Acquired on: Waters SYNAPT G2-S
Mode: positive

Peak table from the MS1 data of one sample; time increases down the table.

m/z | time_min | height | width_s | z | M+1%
199.177 | 7.46 | 3.0e2 | 18 | - | -
138.982 | 7.46 | 2.2e2 | 6 | - | -
255.122 | 7.48 | 3.0e2 | 6 | - | -
243.119 | 7.48 | 2.9e2 | 4 | - | -
127.973 | 7.48 | 2.3e2 | 42 | - | -
986.392 | 7.48 | 1.6e2 | 9 | - | -
178.066 | 7.48 | 1.3e2 | 4 | - | -
131.945 | 7.49 | 2.7e2 | 14 | - | -
201.883 | 7.49 | 1.8e2 | 18 | - | -
284.294 | 7.51 | 3.6e2 | 31 | - | -
125.981 | 7.51 | 3.5e2 | 9 | - | -
944.375 | 7.51 | 2.8e2 | 4 | - | -
177.123 | 7.51 | 2.6e2 | 26 | - | -
124.958 | 7.51 | 2.2e2 | 17 | - | -
235.045 | 7.51 | 1.5e2 | 11 | - | -
99.505 | 7.52 | 1.2e2 | 10 | - | -
114.086 | 7.52 | 1.2e2 | 14 | - | -
111.962 | 7.54 | 2.8e2 | 21 | - | -
193.080 | 7.54 | 2.0e2 | 7 | - | -
213.106 | 7.58 | 3.9e2 | 39 | - | -
114.964 | 7.58 | 3.7e2 | 9 | - | -
241.884 | 7.58 | 1.4e2 | 18 | - | -
112.949 | 7.61 | 4.6e2 | 19 | - | -
209.927 | 7.61 | 3.4e2 | 12 | - | -
117.085 | 7.61 | 3.0e2 | 6 | - | -
133.080 | 7.61 | 3.0e2 | 16 | - | -
230.888 | 7.61 | 2.7e2 | 17 | - | -
285.132 | 7.61 | 2.5e2 | 17 | - | -
144.075 | 7.61 | 2.3e2 | 16 | - | -
174.124 | 7.61 | 1.8e2 | 12 | - | -
287.125 | 7.61 | 1.7e2 | 6 | - | -
190.930 | 7.64 | 4.5e2 | 16 | - | -
116.970 | 7.64 | 4.0e2 | 12 | - | -
289.165 | 7.64 | 3.7e2 | 10 | - | -
163.033 | 7.64 | 2.6e2 | 24 | - | -
191.938 | 7.64 | 2.3e2 | 29 | - | -
199.147 | 7.64 | 1.8e2 | 34 | - | -
92.959 | 7.64 | 1.5e2 | 25 | - | -
199.093 | 7.66 | 3.5e2 | 21 | - | -
284.237 | 7.66 | 2.9e2 | 22 | - | -
252.028 | 7.69 | 3.6e2 | 14 | - | -
279.864 | 7.69 | 2.8e2 | 20 | - | -
171.095 | 7.69 | 1.8e2 | 34 | - | -
122.056 | 7.69 | 1.1e2 | 17 | - | -
301.060 | 7.72 | 4.7e2 | 9 | - | -
103.949 | 7.72 | 3.6e2 | 38 | - | -
291.113 | 7.78 | 4.2e2 | 23 | - | -
179.060 | 7.78 | 2.6e2 | 46 | - | -
207.096 | 7.78 | 2.4e2 | 14 | - | -
161.091 | 7.78 | 2.1e2 | 22 | - | -
135.986 | 7.78 | 2.1e2 | 55 | - | -
157.998 | 7.78 | 1.6e2 | 24 | - | -
245.113 | 7.81 | 4.8e2 | 11 | - | -
157.080 | 7.81 | 3.8e2 | 24 | - | -
109.963 | 7.81 | 1.9e2 | 36 | - | -
213.164 | 7.81 | 1.9e2 | 9 | - | -
105.027 | 7.81 | 1.6e2 | 15 | - | -
183.108 | 7.84 | 4.8e2 | 39 | - | -
191.936 | 7.84 | 3.4e2 | 29 | - | -
115.958 | 7.84 | 3.0e2 | 21 | - | -
138.038 | 7.84 | 2.0e2 | 29 | - | -
163.106 | 7.87 | 1.6e2 | 19 | - | -
179.103 | 7.87 | 1.5e2 | 13 | - | -
186.998 | 7.87 | 1.2e2 | 21 | - | -
181.929 | 7.91 | 3.4e2 | 38 | - | -
235.046 | 7.91 | 2.9e2 | 12 | - | -
124.950 | 7.91 | 1.6e2 | 14 | - | -
144.976 | 7.93 | 3.5e2 | 43 | - | -
208.941 | 7.93 | 3.1e2 | 25 | - | -
114.085 | 7.93 | 1.6e2 | 13 | - | -
193.156 | 7.93 | 1.6e2 | 22 | - | -
199.089 | 7.93 | 1.3e2 | 18 | - | -
151.917 | 7.95 | 3.0e2 | 18 | - | -
147.039 | 7.95 | 1.9e2 | 8 | - | -
143.953 | 7.95 | 1.4e2 | 9 | - | -
211.091 | 7.99 | 3.8e2 | 5 | - | -
237.168 | 7.99 | 3.6e2 | 23 | - | -
284.296 | 7.99 | 3.3e2 | 5 | - | -
214.140 | 7.99 | 3.2e2 | 14 | - | -
139.000 | 7.99 | 2.8e2 | 5 | - | -
124.958 | 7.99 | 2.5e2 | 23 | - | -
240.087 | 7.99 | 1.8e2 | 10 | - | -
367.269 | 7.99 | 1.7e2 | 15 | - | -
105.947 | 8.01 | 2.5e2 | 28 | - | -
317.050 | 8.01 | 2.2e2 | 32 | - | -
167.913 | 8.01 | 1.8e2 | 31 | - | -
213.109 | 8.02 | 2.2e2 | 20 | - | -
97.984 | 8.02 | 1.9e2 | 37 | - | -
213.106 | 8.04 | 4.2e2 | 26 | - | -
94.959 | 8.04 | 3.6e2 | 59 | - | -
199.145 | 8.04 | 3.0e2 | 9 | - | -
170.091 | 8.04 | 2.7e2 | 29 | - | -
111.962 | 8.04 | 2.4e2 | 18 | - | -
151.052 | 8.04 | 2.3e2 | 20 | - | -
174.146 | 8.07 | 2.2e2 | 11 | - | -
195.096 | 8.07 | 1.4e2 | 10 | - | -
240.091 | 8.09 | 2.7e2 | 13 | - | -
429.250 | 8.09 | 2.4e2 | 16 | - | -
269.134 | 8.09 | 2.4e2 | 34 | - | -
273.109 | 8.12 | 4.7e2 | 7 | - | -
